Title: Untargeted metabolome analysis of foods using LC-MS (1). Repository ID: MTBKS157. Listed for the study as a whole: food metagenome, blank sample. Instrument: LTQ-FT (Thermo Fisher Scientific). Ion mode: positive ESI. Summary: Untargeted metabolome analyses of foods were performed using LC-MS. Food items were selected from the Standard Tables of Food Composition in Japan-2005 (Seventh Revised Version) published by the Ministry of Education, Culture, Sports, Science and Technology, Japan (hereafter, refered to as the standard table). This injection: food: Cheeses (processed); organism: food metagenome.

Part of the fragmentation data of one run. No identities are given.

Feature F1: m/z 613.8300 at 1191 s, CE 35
{"mass_to_charge": [596.488, 595.458, 570.385, 568.831, 507.474, 494.031, 484.193, 482.211, 481.388, 372.217],
 "height": [397, 1000, 325, 524, 307, 279, 319, 504, 427, 294]}

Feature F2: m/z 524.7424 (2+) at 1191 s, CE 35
{"mass_to_charge": [476.904, 476.043, 467.448],
 "height": [70, 1000, 25]}

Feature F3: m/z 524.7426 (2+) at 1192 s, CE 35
{"mass_to_charge": [516.070, 475.996, 467.359],
 "height": [20, 1000, 27]}

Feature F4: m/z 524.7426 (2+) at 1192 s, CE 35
{"mass_to_charge": [476.960, 476.040, 467.217],
 "height": [57, 1000, 22]}

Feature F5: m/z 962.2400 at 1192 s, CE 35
{"mass_to_charge": [942.691, 912.769, 872.678, 866.306, 864.533, 863.468, 852.257, 845.503, 776.651, 661.599],
 "height": [274, 217, 362, 409, 607, 1000, 607, 301, 212, 261]}

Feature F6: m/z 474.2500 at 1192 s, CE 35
{"mass_to_charge": [457.204, 456.282, 343.214, 327.288, 325.006, 262.196, 245.113, 228.206, 203.092, 162.841],
 "height": [393, 233, 987, 204, 239, 1000, 184, 57, 42, 154]}

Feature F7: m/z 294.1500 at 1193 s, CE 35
{"mass_to_charge": [276.133, 258.114, 248.099],
 "height": [1000, 25, 37]}

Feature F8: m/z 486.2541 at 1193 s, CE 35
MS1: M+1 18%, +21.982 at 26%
{"mass_to_charge": [468.375, 383.337, 373.326, 339.196, 276.206, 259.145, 258.086, 240.978, 226.112, 211.076],
 "height": [192, 82, 1000, 133, 345, 616, 702, 219, 44, 98]}

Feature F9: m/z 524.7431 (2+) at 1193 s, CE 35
{"mass_to_charge": [476.905, 476.038],
 "height": [50, 1000]}

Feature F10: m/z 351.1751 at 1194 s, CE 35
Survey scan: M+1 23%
{"mass_to_charge": [328.867, 303.150, 279.106, 239.747, 237.146, 232.941, 221.084, 219.928, 217.964, 132.132],
 "height": [45, 29, 65, 25, 74, 22, 1000, 621, 21, 68]}

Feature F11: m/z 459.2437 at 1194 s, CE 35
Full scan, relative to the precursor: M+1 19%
{"mass_to_charge": [450.520, 442.259, 345.678, 328.129, 310.246],
 "height": [114, 28, 34, 1000, 56]}

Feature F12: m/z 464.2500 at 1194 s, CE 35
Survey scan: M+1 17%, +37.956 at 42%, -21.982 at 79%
{"mass_to_charge": [447.262, 375.397, 350.375],
 "height": [1000, 31, 33]}

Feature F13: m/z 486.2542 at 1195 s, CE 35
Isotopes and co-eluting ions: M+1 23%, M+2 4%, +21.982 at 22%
{"mass_to_charge": [469.449, 468.340, 373.212, 339.285, 321.225, 276.187, 259.142, 258.136, 241.126, 211.109],
 "height": [50, 129, 1000, 130, 90, 438, 534, 850, 174, 110]}

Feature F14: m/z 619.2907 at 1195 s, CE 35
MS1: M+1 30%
{"mass_to_charge": [600.669, 488.220, 470.212, 400.291, 358.218],
 "height": [32, 1000, 232, 33, 23]}

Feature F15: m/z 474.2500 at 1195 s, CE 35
{"mass_to_charge": [457.206, 456.302, 343.149, 327.163, 325.084, 262.191, 245.121, 228.045, 213.126, 162.856],
 "height": [407, 184, 912, 163, 262, 1000, 145, 79, 47, 99]}

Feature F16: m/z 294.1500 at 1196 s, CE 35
{"mass_to_charge": [276.150, 248.147],
 "height": [1000, 24]}

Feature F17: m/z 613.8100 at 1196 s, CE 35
{"mass_to_charge": [596.338, 595.680, 577.899, 577.143, 552.491, 500.683, 484.077, 466.153, 394.049, 372.223],
 "height": [1000, 931, 599, 731, 688, 701, 645, 560, 651, 793]}

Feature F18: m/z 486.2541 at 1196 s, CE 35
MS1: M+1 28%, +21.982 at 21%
{"mass_to_charge": [469.419, 468.283, 373.228, 339.237, 321.283, 276.119, 259.070, 258.152, 241.125, 210.989],
 "height": [63, 178, 1000, 106, 49, 444, 560, 833, 152, 95]}

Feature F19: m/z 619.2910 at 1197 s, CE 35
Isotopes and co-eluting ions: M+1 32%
{"mass_to_charge": [488.278, 486.397, 470.230, 400.344],
 "height": [1000, 22, 189, 34]}

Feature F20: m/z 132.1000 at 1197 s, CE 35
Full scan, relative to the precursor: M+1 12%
{"mass_to_charge": [85.924],
 "height": [1000]}

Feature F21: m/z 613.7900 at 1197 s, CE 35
{"mass_to_charge": [597.386, 596.317, 578.457, 547.731, 483.489, 482.349, 386.239, 372.237, 286.221, 269.173],
 "height": [273, 653, 423, 405, 1000, 464, 332, 277, 305, 547]}

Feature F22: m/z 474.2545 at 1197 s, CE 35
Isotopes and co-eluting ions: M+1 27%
{"mass_to_charge": [457.214, 456.219, 375.191, 343.127, 327.208, 324.976, 262.073, 245.082, 228.079, 162.894],
 "height": [288, 169, 77, 808, 232, 268, 1000, 173, 76, 111]}

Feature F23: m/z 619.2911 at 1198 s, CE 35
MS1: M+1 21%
{"mass_to_charge": [488.211, 486.211, 470.305, 341.166],
 "height": [1000, 39, 214, 24]}

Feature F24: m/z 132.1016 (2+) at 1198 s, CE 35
{"mass_to_charge": [85.905],
 "height": [1000]}

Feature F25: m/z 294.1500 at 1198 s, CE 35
{"mass_to_charge": [276.137, 258.237],
 "height": [1000, 27]}

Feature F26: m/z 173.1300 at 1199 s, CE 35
{"mass_to_charge": [155.966, 155.026, 131.730, 130.097],
 "height": [272, 1000, 558, 610]}

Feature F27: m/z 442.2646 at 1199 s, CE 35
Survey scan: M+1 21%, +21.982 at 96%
{"mass_to_charge": [242.122, 230.115, 213.005],
 "height": [20, 1000, 51]}

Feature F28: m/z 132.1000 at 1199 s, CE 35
{"mass_to_charge": [85.916],
 "height": [1000]}

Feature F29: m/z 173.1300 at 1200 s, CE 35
{"mass_to_charge": [163.874, 155.993, 155.045, 137.891, 130.158, 127.933, 127.091, 69.953],
 "height": [280, 267, 1000, 288, 343, 99, 269, 386]}

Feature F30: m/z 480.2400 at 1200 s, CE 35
{"mass_to_charge": [463.314, 462.427, 445.375, 416.728, 351.112, 333.196, 288.269, 276.256, 259.226, 196.180],
 "height": [271, 685, 203, 56, 52, 1000, 65, 713, 222, 78]}

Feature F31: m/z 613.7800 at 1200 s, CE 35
{"mass_to_charge": [596.424, 595.343, 571.292, 569.831, 561.302, 548.432, 493.430, 482.168, 467.399, 394.249],
 "height": [968, 497, 606, 510, 358, 1000, 437, 795, 319, 354]}

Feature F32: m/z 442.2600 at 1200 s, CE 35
{"mass_to_charge": [230.206, 213.093],
 "height": [1000, 56]}

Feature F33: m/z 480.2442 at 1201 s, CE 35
{"mass_to_charge": [463.333, 462.307, 445.309, 351.224, 333.158, 315.162, 288.256, 276.200, 259.206, 186.130],
 "height": [144, 538, 120, 58, 1000, 59, 80, 702, 74, 122]}

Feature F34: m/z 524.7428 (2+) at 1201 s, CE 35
{"mass_to_charge": [477.547, 476.903, 476.067],
 "height": [20, 108, 1000]}

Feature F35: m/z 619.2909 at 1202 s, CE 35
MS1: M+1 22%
{"mass_to_charge": [602.080, 504.660, 489.204, 488.182, 473.359, 471.272, 470.229, 342.231],
 "height": [118, 26, 1000, 280, 90, 176, 36, 29]}

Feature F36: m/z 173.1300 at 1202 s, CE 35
{"mass_to_charge": [163.890, 154.909, 144.966, 140.866, 131.946, 130.021, 128.900, 127.888, 126.970, 70.022],
 "height": [76, 139, 105, 40, 1000, 246, 28, 41, 209, 47]}

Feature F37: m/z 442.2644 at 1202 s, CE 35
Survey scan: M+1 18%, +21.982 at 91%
{"mass_to_charge": [230.160, 213.165],
 "height": [1000, 40]}

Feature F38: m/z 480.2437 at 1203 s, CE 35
{"mass_to_charge": [463.400, 462.356, 444.469, 351.360, 333.222, 315.316, 288.203, 276.189, 259.174, 186.104],
 "height": [87, 709, 128, 126, 1000, 104, 88, 656, 102, 117]}

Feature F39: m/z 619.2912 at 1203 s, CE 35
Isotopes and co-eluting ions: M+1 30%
{"mass_to_charge": [602.489, 584.229, 489.258, 488.233, 486.237, 471.273, 470.251, 442.806, 400.117, 244.962],
 "height": [30, 22, 1000, 694, 34, 167, 118, 43, 30, 29]}

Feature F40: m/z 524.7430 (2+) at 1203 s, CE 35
{"mass_to_charge": [516.513, 477.046, 476.091],
 "height": [24, 105, 1000]}

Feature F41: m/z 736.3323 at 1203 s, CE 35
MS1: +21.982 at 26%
{"mass_to_charge": [718.334, 701.466, 700.369, 699.430, 533.376, 516.315, 515.491, 488.150, 390.219, 373.224],
 "height": [1000, 36, 26, 21, 972, 74, 32, 28, 72, 41]}

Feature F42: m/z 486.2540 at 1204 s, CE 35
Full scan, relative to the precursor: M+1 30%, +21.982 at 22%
{"mass_to_charge": [469.229, 468.327, 374.214, 373.248, 356.192, 276.118, 260.180, 259.110, 258.127, 241.127],
 "height": [142, 149, 328, 982, 635, 413, 120, 866, 1000, 167]}

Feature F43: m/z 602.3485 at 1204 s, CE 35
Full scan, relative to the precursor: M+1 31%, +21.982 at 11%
{"mass_to_charge": [585.473, 584.420, 489.366, 474.327, 471.365, 454.392, 453.354, 436.420, 375.138, 244.046],
 "height": [815, 1000, 323, 344, 872, 588, 470, 272, 300, 477]}

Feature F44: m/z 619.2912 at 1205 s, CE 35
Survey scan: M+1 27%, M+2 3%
{"mass_to_charge": [602.495, 601.423, 528.547, 489.193, 488.176, 487.328, 486.167, 471.258, 470.310, 375.077],
 "height": [44, 41, 40, 1000, 645, 85, 43, 219, 115, 33]}

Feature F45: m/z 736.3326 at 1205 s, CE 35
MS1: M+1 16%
{"mass_to_charge": [718.479, 701.346, 700.148, 533.325, 525.547, 524.880, 516.383, 390.303],
 "height": [747, 76, 26, 1000, 25, 23, 47, 48]}

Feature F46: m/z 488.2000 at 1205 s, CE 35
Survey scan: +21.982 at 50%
{"mass_to_charge": [470.202, 374.378, 373.371, 341.078, 277.170, 276.097, 260.211, 259.139, 258.193, 249.165],
 "height": [1000, 154, 89, 246, 62, 63, 91, 210, 108, 94]}

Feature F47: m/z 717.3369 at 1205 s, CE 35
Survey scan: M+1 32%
{"mass_to_charge": [700.461, 699.443, 682.283, 585.301, 568.395, 567.408, 489.468, 472.312, 376.201, 244.105],
 "height": [334, 378, 328, 1000, 420, 917, 261, 190, 135, 146]}

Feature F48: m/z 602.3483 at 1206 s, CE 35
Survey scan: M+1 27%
{"mass_to_charge": [585.491, 584.396, 489.352, 471.477, 454.309, 453.299, 436.382, 375.182, 325.252, 244.122],
 "height": [1000, 781, 302, 598, 523, 561, 385, 356, 343, 499]}

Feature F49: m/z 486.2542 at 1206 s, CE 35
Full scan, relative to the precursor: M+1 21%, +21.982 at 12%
{"mass_to_charge": [469.318, 468.242, 374.271, 373.219, 356.168, 276.123, 260.149, 259.096, 258.150, 240.934],
 "height": [158, 163, 464, 751, 578, 414, 218, 838, 1000, 244]}

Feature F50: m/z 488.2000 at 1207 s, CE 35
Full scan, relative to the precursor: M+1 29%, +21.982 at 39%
{"mass_to_charge": [470.236, 469.166, 374.229, 373.222, 341.189, 277.163, 276.154, 260.055, 259.073, 258.090],
 "height": [1000, 67, 247, 121, 227, 72, 94, 145, 245, 132]}

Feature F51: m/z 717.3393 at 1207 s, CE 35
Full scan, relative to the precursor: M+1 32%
{"mass_to_charge": [700.356, 699.247, 682.309, 585.267, 568.197, 567.435, 489.288, 456.163, 376.157, 357.210],
 "height": [236, 313, 177, 825, 323, 1000, 170, 161, 193, 191]}

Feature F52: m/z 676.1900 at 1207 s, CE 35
{"mass_to_charge": [658.197, 640.104, 578.275, 560.296, 488.094, 431.275, 428.281, 318.130, 300.269, 261.134],
 "height": [138, 49, 1000, 431, 48, 364, 62, 197, 70, 51]}

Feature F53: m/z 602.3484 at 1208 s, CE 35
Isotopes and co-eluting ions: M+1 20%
{"mass_to_charge": [585.485, 584.406, 489.323, 471.377, 454.328, 453.276, 435.343, 375.144, 343.164, 244.125],
 "height": [1000, 949, 599, 962, 545, 498, 286, 469, 316, 529]}

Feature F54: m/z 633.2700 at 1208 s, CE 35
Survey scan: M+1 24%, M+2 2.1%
{"mass_to_charge": [615.246, 597.223, 487.152, 469.186, 459.263, 451.119, 441.161, 423.267, 374.274, 356.203],
 "height": [536, 142, 1000, 789, 96, 177, 133, 169, 124, 159]}

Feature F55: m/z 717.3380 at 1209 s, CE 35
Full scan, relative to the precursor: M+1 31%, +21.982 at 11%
{"mass_to_charge": [700.360, 699.498, 682.368, 585.429, 568.001, 567.310, 539.838, 489.322, 472.262, 454.101],
 "height": [346, 347, 206, 930, 534, 1000, 270, 324, 350, 156]}

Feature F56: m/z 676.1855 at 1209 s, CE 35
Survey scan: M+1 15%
{"mass_to_charge": [658.263, 640.319, 578.318, 560.218, 431.205, 428.203, 413.006, 318.247, 300.155, 261.088],
 "height": [71, 40, 1000, 499, 322, 63, 31, 151, 56, 56]}

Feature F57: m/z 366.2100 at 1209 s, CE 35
{"mass_to_charge": [348.257, 330.279, 235.186, 229.096],
 "height": [1000, 80, 92, 21]}

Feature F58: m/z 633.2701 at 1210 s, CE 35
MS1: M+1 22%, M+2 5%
{"mass_to_charge": [615.222, 597.294, 487.195, 469.185, 451.202, 441.111, 423.207, 374.215, 356.116, 260.166],
 "height": [643, 171, 1000, 927, 291, 218, 161, 207, 157, 127]}

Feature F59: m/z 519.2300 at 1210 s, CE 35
{"mass_to_charge": [501.180, 483.202, 465.393, 372.170, 354.151, 277.125, 259.151, 241.086, 225.052, 197.103],
 "height": [759, 354, 46, 530, 1000, 705, 822, 179, 338, 112]}

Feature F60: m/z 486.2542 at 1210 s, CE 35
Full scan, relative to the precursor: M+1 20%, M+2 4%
{"mass_to_charge": [470.222, 469.335, 374.287, 373.256, 356.058, 339.291, 276.179, 260.150, 259.119, 258.248],
 "height": [120, 183, 417, 623, 542, 114, 395, 123, 626, 1000]}

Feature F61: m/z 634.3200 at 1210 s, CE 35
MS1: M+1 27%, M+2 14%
{"mass_to_charge": [616.054, 598.241, 519.542, 488.232, 485.550, 484.928, 470.090, 468.483, 460.191, 356.220],
 "height": [386, 428, 253, 462, 1000, 590, 706, 225, 259, 264]}

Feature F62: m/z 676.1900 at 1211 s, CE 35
{"mass_to_charge": [658.296, 657.428, 640.166, 588.440, 578.328, 560.335, 431.301, 428.187, 416.204, 318.321],
 "height": [125, 73, 64, 69, 1000, 256, 237, 71, 125, 127]}

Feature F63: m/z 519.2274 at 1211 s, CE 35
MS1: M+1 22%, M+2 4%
{"mass_to_charge": [501.124, 483.273, 372.121, 354.174, 277.059, 259.044, 241.089, 225.055, 197.035, 147.861],
 "height": [644, 300, 482, 1000, 688, 713, 117, 297, 69, 59]}

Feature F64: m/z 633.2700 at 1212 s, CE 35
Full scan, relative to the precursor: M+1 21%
{"mass_to_charge": [615.256, 597.254, 487.235, 469.128, 459.171, 451.172, 441.046, 374.079, 356.170, 260.147],
 "height": [613, 135, 1000, 750, 118, 217, 108, 161, 138, 114]}

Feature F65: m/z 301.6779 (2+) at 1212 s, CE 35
{"mass_to_charge": [471.357, 375.169, 342.288, 292.919, 284.094, 283.467, 278.625, 269.942, 228.187, 131.918],
 "height": [457, 65, 21, 1000, 72, 31, 107, 51, 29, 30]}

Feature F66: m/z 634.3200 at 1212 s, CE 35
{"mass_to_charge": [617.318, 616.310, 519.346, 488.324, 487.391, 485.425, 470.202, 424.306, 406.347, 260.292],
 "height": [251, 577, 447, 794, 338, 1000, 646, 292, 274, 228]}

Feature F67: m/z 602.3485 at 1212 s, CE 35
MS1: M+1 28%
{"mass_to_charge": [585.405, 584.586, 567.449, 471.359, 470.083, 454.329, 453.330, 452.249, 375.266, 244.108],
 "height": [535, 387, 164, 203, 1000, 273, 211, 456, 171, 188]}

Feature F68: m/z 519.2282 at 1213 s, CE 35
{"mass_to_charge": [501.140, 483.175, 372.095, 354.133, 326.151, 277.124, 259.058, 240.997, 225.024, 148.050],
 "height": [616, 197, 351, 1000, 51, 535, 751, 167, 313, 52]}

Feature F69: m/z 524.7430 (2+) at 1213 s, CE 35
{"mass_to_charge": [902.540, 476.049, 467.207],
 "height": [21, 1000, 24]}

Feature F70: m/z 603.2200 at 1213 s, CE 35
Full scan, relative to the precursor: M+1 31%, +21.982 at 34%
{"mass_to_charge": [585.304, 584.534, 567.361, 470.123, 454.323, 453.320, 452.164, 375.102, 325.128, 244.114],
 "height": [754, 204, 144, 1000, 173, 144, 647, 146, 133, 152]}

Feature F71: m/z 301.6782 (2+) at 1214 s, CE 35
{"mass_to_charge": [471.336, 375.251, 292.898, 284.094, 278.714, 270.062, 131.817],
 "height": [409, 37, 1000, 115, 80, 30, 42]}

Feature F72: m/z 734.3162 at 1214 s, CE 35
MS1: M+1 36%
{"mass_to_charge": [716.390, 715.720, 698.113, 588.284, 563.094, 554.367, 518.326, 492.053, 452.297, 378.257],
 "height": [588, 415, 364, 1000, 277, 400, 479, 425, 654, 281]}

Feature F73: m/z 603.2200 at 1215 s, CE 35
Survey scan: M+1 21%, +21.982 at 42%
{"mass_to_charge": [585.396, 584.396, 567.390, 471.408, 470.208, 454.246, 453.323, 452.196, 426.035, 375.240],
 "height": [520, 186, 103, 109, 1000, 140, 109, 551, 105, 98]}

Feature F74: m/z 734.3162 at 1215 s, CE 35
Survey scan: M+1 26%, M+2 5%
{"mass_to_charge": [635.847, 588.354, 583.825, 570.272, 542.050, 518.256, 504.329, 500.877, 462.490, 371.402],
 "height": [716, 1000, 251, 400, 339, 637, 585, 375, 582, 239]}

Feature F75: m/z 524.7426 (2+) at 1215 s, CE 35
{"mass_to_charge": [902.595, 477.136, 475.982, 467.187, 392.084, 383.066],
 "height": [23, 26, 1000, 34, 27, 22]}

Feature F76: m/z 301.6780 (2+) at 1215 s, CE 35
{"mass_to_charge": [585.422, 471.417, 375.156, 342.175, 292.952, 284.174, 283.574, 278.647, 269.917, 132.013],
 "height": [28, 485, 55, 29, 1000, 109, 35, 85, 64, 42]}

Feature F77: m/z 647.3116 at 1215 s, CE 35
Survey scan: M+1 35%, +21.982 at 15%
{"mass_to_charge": [630.495, 629.308, 611.351, 601.554, 585.484, 532.232, 492.331, 447.345, 292.176, 267.193],
 "height": [475, 1000, 261, 298, 236, 320, 324, 681, 470, 320]}

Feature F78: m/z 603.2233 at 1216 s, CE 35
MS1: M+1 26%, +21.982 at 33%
{"mass_to_charge": [585.421, 584.432, 567.229, 471.373, 470.131, 454.369, 452.173, 375.203, 364.165, 244.086],
 "height": [351, 115, 101, 93, 1000, 66, 489, 52, 51, 84]}

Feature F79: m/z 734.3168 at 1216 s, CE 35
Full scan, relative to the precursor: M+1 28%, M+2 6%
{"mass_to_charge": [716.273, 701.786, 603.188, 588.331, 570.357, 560.405, 552.237, 518.178, 500.375, 470.114],
 "height": [940, 242, 223, 501, 1000, 424, 358, 439, 220, 259]}

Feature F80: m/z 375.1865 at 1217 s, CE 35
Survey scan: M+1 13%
{"mass_to_charge": [358.287, 357.159, 262.122, 242.052, 225.164],
 "height": [168, 118, 38, 1000, 155]}

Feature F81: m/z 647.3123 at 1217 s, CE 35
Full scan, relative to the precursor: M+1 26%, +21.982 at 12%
{"mass_to_charge": [630.445, 629.383, 612.474, 611.438, 601.455, 532.273, 492.182, 447.328, 292.205, 267.201],
 "height": [299, 1000, 166, 118, 242, 440, 336, 663, 425, 115]}

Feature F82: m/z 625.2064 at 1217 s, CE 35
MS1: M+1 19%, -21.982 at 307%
{"mass_to_charge": [608.335, 607.326, 581.327, 511.351, 510.294, 493.338, 492.326, 464.300, 448.169, 363.177],
 "height": [121, 335, 108, 133, 537, 93, 1000, 198, 163, 149]}

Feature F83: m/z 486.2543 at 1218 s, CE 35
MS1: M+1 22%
{"mass_to_charge": [468.321, 441.318, 373.322, 339.246, 276.166, 259.157, 258.151, 241.165, 226.096, 211.038],
 "height": [208, 44, 1000, 93, 324, 441, 792, 172, 63, 86]}

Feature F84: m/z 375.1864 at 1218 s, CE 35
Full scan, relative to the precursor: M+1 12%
{"mass_to_charge": [358.235, 357.139, 262.151, 243.043, 242.049, 225.096],
 "height": [132, 134, 37, 21, 1000, 153]}

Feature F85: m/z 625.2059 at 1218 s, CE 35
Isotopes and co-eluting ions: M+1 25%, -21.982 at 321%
{"mass_to_charge": [608.241, 607.293, 511.339, 510.311, 493.391, 492.257, 464.276, 448.280, 363.143, 345.219],
 "height": [180, 452, 154, 775, 174, 1000, 296, 178, 203, 73]}

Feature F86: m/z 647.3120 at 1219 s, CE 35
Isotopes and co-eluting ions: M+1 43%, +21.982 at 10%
{"mass_to_charge": [630.509, 629.369, 628.276, 611.379, 601.355, 532.304, 492.201, 447.280, 292.102, 267.254],
 "height": [275, 1000, 136, 133, 230, 345, 284, 992, 643, 142]}

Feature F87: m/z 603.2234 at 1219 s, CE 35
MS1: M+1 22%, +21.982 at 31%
{"mass_to_charge": [586.305, 585.317, 567.439, 471.134, 470.114, 453.259, 452.187, 442.062, 364.177, 245.165],
 "height": [189, 291, 59, 409, 1000, 220, 468, 28, 44, 39]}

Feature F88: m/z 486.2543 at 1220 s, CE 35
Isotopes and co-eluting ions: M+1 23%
{"mass_to_charge": [469.382, 468.240, 373.238, 339.247, 321.253, 276.148, 259.115, 258.157, 241.080, 210.996],
 "height": [65, 131, 1000, 117, 66, 346, 423, 696, 194, 81]}

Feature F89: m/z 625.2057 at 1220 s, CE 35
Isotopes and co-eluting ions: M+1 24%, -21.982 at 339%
{"mass_to_charge": [608.429, 607.372, 581.450, 511.401, 510.292, 493.370, 492.286, 464.331, 448.235, 363.228],
 "height": [104, 332, 73, 112, 591, 87, 1000, 223, 161, 155]}

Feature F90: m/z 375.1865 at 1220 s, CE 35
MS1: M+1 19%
{"mass_to_charge": [358.190, 357.140, 262.143, 243.090, 242.057, 225.162, 132.846],
 "height": [145, 130, 26, 30, 1000, 151, 21]}

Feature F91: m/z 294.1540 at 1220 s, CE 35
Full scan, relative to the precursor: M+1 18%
{"mass_to_charge": [276.142, 144.047],
 "height": [1000, 26]}

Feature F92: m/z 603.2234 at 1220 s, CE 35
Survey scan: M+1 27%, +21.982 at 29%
{"mass_to_charge": [586.243, 585.274, 568.283, 567.365, 471.251, 470.109, 453.254, 452.192, 364.242, 263.097],
 "height": [195, 318, 38, 50, 428, 1000, 279, 421, 55, 36]}

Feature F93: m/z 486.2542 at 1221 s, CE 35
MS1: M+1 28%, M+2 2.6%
{"mass_to_charge": [469.261, 468.224, 373.245, 339.250, 321.295, 276.083, 259.178, 258.131, 241.127, 211.094],
 "height": [46, 152, 1000, 133, 66, 398, 433, 848, 141, 91]}

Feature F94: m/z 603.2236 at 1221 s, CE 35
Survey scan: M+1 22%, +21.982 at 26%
{"mass_to_charge": [586.317, 585.292, 471.215, 470.156, 453.180, 452.234, 442.086, 364.175, 341.224, 262.942],
 "height": [258, 200, 503, 1000, 242, 396, 33, 75, 40, 54]}

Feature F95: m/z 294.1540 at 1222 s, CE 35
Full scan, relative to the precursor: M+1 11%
{"mass_to_charge": [276.137, 248.077],
 "height": [1000, 20]}

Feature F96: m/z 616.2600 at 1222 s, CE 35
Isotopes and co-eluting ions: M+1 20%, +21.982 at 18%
{"mass_to_charge": [598.322, 580.268, 469.215, 451.334, 377.217, 368.131],
 "height": [1000, 74, 459, 42, 27, 95]}

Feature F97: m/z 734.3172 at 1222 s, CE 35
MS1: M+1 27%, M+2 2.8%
{"mass_to_charge": [717.413, 708.990, 699.064, 655.706, 570.455, 560.544, 536.405, 532.368, 529.558, 511.282],
 "height": [936, 667, 880, 439, 412, 538, 1000, 555, 691, 871]}

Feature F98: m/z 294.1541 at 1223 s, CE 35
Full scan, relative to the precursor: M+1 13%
{"mass_to_charge": [276.152, 258.059, 248.060],
 "height": [1000, 22, 21]}

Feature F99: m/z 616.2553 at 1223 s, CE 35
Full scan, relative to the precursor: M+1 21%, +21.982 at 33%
{"mass_to_charge": [599.498, 598.320, 579.869, 469.282, 451.285, 441.312, 368.178],
 "height": [48, 1000, 35, 493, 73, 33, 79]}

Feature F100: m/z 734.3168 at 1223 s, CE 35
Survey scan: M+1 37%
{"mass_to_charge": [717.515, 699.366, 604.267, 603.309, 561.471, 560.681, 529.253, 519.387, 471.422, 408.391],
 "height": [812, 1000, 505, 347, 364, 431, 287, 418, 315, 331]}

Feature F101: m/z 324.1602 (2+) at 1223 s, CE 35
{"mass_to_charge": [448.376, 447.237, 385.081, 315.251, 314.581, 268.160, 244.154, 201.061, 173.012],
 "height": [20, 1000, 70, 57, 116, 447, 41, 367, 153]}

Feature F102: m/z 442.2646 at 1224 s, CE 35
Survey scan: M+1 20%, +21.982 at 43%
{"mass_to_charge": [421.437, 230.102, 213.176],
 "height": [42, 1000, 24]}

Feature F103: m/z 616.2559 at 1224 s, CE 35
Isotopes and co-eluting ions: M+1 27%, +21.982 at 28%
{"mass_to_charge": [599.232, 598.341, 580.143, 469.308, 451.274, 441.211, 368.093],
 "height": [28, 1000, 65, 407, 93, 24, 106]}

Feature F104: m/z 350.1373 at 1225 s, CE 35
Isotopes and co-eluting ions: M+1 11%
{"mass_to_charge": [332.208, 288.230, 279.090, 231.205, 203.020, 175.054, 147.981, 130.009, 127.041],
 "height": [96, 41, 22, 32, 1000, 183, 209, 31, 58]}

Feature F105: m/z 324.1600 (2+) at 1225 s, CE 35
{"mass_to_charge": [448.422, 447.257, 385.043, 314.796, 268.156, 244.246, 201.057, 173.107],
 "height": [23, 1000, 122, 298, 506, 61, 380, 163]}

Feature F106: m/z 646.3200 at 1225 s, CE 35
{"mass_to_charge": [628.379, 517.333, 446.434, 403.281, 364.324, 332.156, 315.254, 314.169, 244.215, 226.187],
 "height": [1000, 136, 70, 40, 34, 71, 53, 47, 254, 67]}

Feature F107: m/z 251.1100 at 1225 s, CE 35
{"mass_to_charge": [233.059, 207.116, 205.062, 203.062, 189.962, 185.022, 157.035, 149.975, 132.989],
 "height": [1000, 21, 678, 119, 870, 22, 109, 967, 34]}

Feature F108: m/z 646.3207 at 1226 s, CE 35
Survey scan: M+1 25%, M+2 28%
{"mass_to_charge": [628.409, 594.588, 517.481, 488.273, 484.911, 446.412, 385.208, 315.224, 314.207, 244.197],
 "height": [1000, 28, 103, 29, 33, 48, 50, 85, 47, 380]}

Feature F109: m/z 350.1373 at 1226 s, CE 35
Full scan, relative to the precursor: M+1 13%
{"mass_to_charge": [331.996, 326.700, 317.790, 288.257, 202.993, 174.977, 148.036, 130.036, 127.094],
 "height": [134, 21, 78, 38, 1000, 200, 380, 58, 43]}

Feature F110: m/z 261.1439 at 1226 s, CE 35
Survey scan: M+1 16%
{"mass_to_charge": [243.128, 215.082, 148.020, 130.030, 85.967],
 "height": [279, 59, 1000, 39, 53]}

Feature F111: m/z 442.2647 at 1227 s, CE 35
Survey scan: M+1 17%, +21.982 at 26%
{"mass_to_charge": [230.154, 213.141],
 "height": [1000, 53]}

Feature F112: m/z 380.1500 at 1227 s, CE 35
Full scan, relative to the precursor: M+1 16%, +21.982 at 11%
{"mass_to_charge": [362.187, 348.013, 233.039, 205.064, 157.033, 148.100],
 "height": [40, 47, 1000, 219, 45, 39]}

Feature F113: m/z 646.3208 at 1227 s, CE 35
{"mass_to_charge": [628.400, 610.492, 517.339, 446.384, 403.081, 384.999, 315.221, 314.240, 244.239, 226.227],
 "height": [1000, 41, 104, 52, 50, 33, 79, 62, 255, 79]}

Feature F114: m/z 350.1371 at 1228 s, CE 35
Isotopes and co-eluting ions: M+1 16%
{"mass_to_charge": [332.110, 317.735, 288.118, 202.986, 175.068, 148.065, 127.087],
 "height": [75, 42, 42, 1000, 185, 271, 67]}

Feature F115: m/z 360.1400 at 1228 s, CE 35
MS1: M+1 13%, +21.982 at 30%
{"mass_to_charge": [351.012, 342.076, 324.089, 298.020, 213.100, 185.143, 147.953, 130.014],
 "height": [50, 570, 212, 25, 1000, 176, 494, 44]}

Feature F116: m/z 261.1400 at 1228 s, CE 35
{"mass_to_charge": [243.093, 226.063, 215.171, 147.967, 129.993],
 "height": [279, 38, 53, 1000, 33]}

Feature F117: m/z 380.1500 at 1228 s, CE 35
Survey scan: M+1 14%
{"mass_to_charge": [362.206, 347.983, 233.038, 205.106, 157.062, 148.056],
 "height": [25, 26, 1000, 220, 70, 38]}

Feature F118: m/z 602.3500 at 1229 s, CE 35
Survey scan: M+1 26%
{"mass_to_charge": [585.474, 584.376, 556.492, 471.341, 454.327, 453.324, 436.307, 375.329, 343.262, 244.163],
 "height": [1000, 640, 333, 794, 731, 395, 429, 489, 331, 555]}
